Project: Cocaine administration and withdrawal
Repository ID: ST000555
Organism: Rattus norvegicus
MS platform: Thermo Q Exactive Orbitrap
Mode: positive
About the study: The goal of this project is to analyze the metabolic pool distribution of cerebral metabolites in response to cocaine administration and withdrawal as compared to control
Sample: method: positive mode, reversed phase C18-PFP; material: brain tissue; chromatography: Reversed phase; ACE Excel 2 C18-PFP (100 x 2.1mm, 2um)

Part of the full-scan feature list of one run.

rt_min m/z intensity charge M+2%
5.43 636.3 3.0e4 - -
5.44 714.1 7.4e4 - -
5.44 640.4 6.6e4 - -
5.44 641.5 6.4e4 - -
5.44 719.4 4.7e4 1 -
5.44 269.1 3.3e4 - -
5.44 630.1 2.9e4 - -
5.44 287.2 2.8e4 - -
5.44 638.2 4.5e4 - -
5.44 766.4 3.3e4 - -
5.44 674.6 3.0e4 1 -
5.45 590.4 1.0e5 - -
5.45 634.5 8.4e4 1 -
5.45 544.4 7.2e4 - -
5.45 595.5 6.9e4 1 -
5.45 639.4 6.7e4 - -
5.45 678.4 6.7e4 1 -
5.45 591.4 6.6e4 - -
5.45 683.5 6.3e4 - -
5.45 586.4 4.9e4 1 -
5.45 498.4 4.8e4 - -
5.45 722.4 4.2e4 - -
5.45 630.4 4.1e4 1 -
5.45 283.2 4.1e4 - -
5.45 601.6 4.0e4 - -
5.45 871.4 3.9e4 - -
5.45 515.4 3.6e4 - -
5.45 160.3 3.5e4 - -
5.45 416.3 3.4e4 - -
5.45 723.5 3.2e4 - -
5.45 597.4 2.8e4 - -
5.46 502.4 1.2e5 1 -
5.46 546.4 8.2e4 1 -
5.46 551.5 5.7e4 1 -
5.46 371.4 5.3e4 - -
5.46 459.4 5.0e4 - -
5.46 415.4 4.7e4 - -
5.46 454.4 3.6e4 - -
5.46 499.3 3.2e4 - -
5.46 327.3 3.2e4 - -
5.46 410.3 3.2e4 - -
5.46 366.3 3.1e4 - -
5.46 319.1 2.8e4 - -
5.47 463.5 9.1e4 1 -
5.47 458.3 8.2e4 - -
5.47 419.4 7.3e4 1 -
5.47 414.2 6.0e4 - -
5.47 520.4 1.2e5 - -
5.47 478.3 1.1e5 1 -
5.47 399.4 9.5e4 1 -
5.47 104.3 7.8e4 - -
5.47 377.2 3.9e4 - -
5.47 329.8 3.5e4 - -
5.47 501.5 3.2e4 - -
5.47 516.2 3.2e4 - -
5.48 500.3 5.1e4 - -
5.48 621.5 3.7e4 - -
5.48 909.6 3.6e4 - -
5.48 613.5 3.1e4 - -
5.48 622.2 3.1e4 - -
5.48 575.5 2.7e4 - -
5.49 605.7 1.3e5 - -
5.49 272.4 1.3e5 - -
5.49 607.3 9.6e4 - -
5.49 290.1 6.5e4 - -
5.49 569.2 6.1e4 - -
5.49 566.2 5.7e4 1 -
5.49 273.3 5.1e4 - -
5.49 469.5 4.7e4 - -
5.49 543.4 4.1e4 - -
5.49 268.2 3.3e4 - -
5.49 604.4 3.1e4 - -
5.49 621.1 3.0e4 - -
5.49 282.5 7.5e4 - -
5.49 570.4 3.9e4 - -
5.49 620.4 3.7e4 - -
5.49 578.3 3.4e4 - -
5.49 536.3 3.2e4 1 -
5.49 903.7 3.2e4 - -
5.49 511.5 3.0e4 - -
5.50 375.4 9.1e4 - -
5.50 563.5 4.0e4 - -
5.50 654.1 2.8e4 - -
5.50 353.4 2.7e4 - -
5.51 328.3 3.4e4 - -
5.52 96.0 1.0e5 - -
5.52 167.1 9.9e4 1 -
5.52 145.2 9.0e4 - -
5.52 114.2 6.2e4 - -
5.52 661.3 5.3e4 - -
5.52 160.4 4.9e4 - -
5.52 385.3 4.8e4 - -
5.52 288.2 4.7e4 - -
5.52 667.1 4.4e4 - -
5.52 443.5 4.3e4 - -
5.52 662.4 3.9e4 - -
5.52 350.2 3.7e4 - -
5.52 614.3 3.5e4 1 -
5.52 493.3 3.5e4 - -
5.52 433.2 3.4e4 - -
